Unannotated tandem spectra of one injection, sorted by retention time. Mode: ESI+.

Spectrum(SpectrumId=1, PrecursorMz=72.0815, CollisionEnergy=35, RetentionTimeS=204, mz=np.array([51.9142, 53.0394, 55.0550, 56.0503, 57.0581, 72.0815]), I=np.array([1, 1, 20, 1, 7, 100]))

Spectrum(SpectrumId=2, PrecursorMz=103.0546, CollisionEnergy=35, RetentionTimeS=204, mz=np.array([53.0393, 85.0290, 86.0606, 95.0495, 103.0546]), I=np.array([2, 5, 5, 18, 100]))

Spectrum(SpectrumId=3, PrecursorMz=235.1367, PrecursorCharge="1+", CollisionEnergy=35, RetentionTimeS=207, mz=np.array([62.9825, 112.0736, 128.9536, 144.9929, 145.9965, 149.0184, 179.1263, 181.8608, 205.1041, 226.8834]), I=np.array([100, 15, 57, 44, 31, 80, 24, 16, 17, 15]))

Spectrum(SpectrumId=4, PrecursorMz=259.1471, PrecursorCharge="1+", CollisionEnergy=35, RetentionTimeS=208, mz=np.array([57.0707, 161.0965, 199.1479, 203.1052, 217.1589, 218.9359, 218.9484, 231.1747, 249.8882, 256.1682]), I=np.array([48, 36, 40, 39, 100, 97, 70, 59, 36, 40]))

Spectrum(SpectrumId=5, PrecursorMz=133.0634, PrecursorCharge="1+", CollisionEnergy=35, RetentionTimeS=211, mz=np.array([56.2359, 56.4559, 62.2600, 63.2081, 70.5305, 72.0095, 80.5548, 102.3944, 106.4009, 123.5927]), I=np.array([84, 74, 81, 81, 84, 87, 84, 83, 100, 84]))

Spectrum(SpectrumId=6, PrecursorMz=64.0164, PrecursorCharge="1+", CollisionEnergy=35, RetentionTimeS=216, mz=np.array([59.9349, 62.0872, 62.1280, 64.0188]), I=np.array([71, 81, 100, 84]))

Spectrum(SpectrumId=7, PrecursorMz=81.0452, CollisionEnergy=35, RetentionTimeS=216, mz=np.array([52.0190, 54.0346, 79.0548, 81.0453]), I=np.array([4, 51, 2, 100]))

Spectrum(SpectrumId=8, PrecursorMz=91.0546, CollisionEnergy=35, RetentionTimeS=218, mz=np.array([53.2911, 57.7991, 65.0392, 73.6598, 91.0547]), I=np.array([1, 1, 6, 1, 100]))

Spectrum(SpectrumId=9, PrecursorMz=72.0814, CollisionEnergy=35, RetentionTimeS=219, mz=np.array([53.0394, 55.0550, 56.0502, 57.0581, 69.9621, 72.0815]), I=np.array([1, 23, 1, 8, 1, 100]))

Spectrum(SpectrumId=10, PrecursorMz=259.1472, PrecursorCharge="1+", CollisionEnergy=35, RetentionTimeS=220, mz=np.array([79.9703, 96.0664, 114.0883, 122.0375, 133.1008, 161.0962, 213.1640, 217.1586, 219.9256, 231.1749]), I=np.array([35, 38, 34, 36, 41, 43, 46, 100, 34, 64]))

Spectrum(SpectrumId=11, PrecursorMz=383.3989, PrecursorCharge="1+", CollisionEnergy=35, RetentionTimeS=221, mz=np.array([109.1015, 114.0274, 116.9597, 193.1337, 219.1830, 273.1326, 313.1754, 364.8658, 365.8650, 381.4699]), I=np.array([18, 20, 17, 100, 64, 21, 27, 29, 29, 22]))

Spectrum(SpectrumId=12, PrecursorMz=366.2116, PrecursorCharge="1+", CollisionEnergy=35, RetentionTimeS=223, mz=np.array([69.0706, 85.0289, 87.0445, 131.0702, 132.0184, 149.1668, 155.0113, 205.1800, 228.1189, 310.8494]), I=np.array([41, 100, 74, 71, 40, 40, 43, 47, 41, 52]))

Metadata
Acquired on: Q Exactive
Study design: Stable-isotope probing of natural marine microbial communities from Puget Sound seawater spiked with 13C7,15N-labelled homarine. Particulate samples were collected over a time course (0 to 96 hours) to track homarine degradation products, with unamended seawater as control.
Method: HILIC positive mode DDA
Run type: standard
Material: standard mix of compounds in water
Sample: sample source: Standards; chromatography: HILIC; SeQuant ZIC- pHILIC (150 x 2.1mm,5um)
Dataset: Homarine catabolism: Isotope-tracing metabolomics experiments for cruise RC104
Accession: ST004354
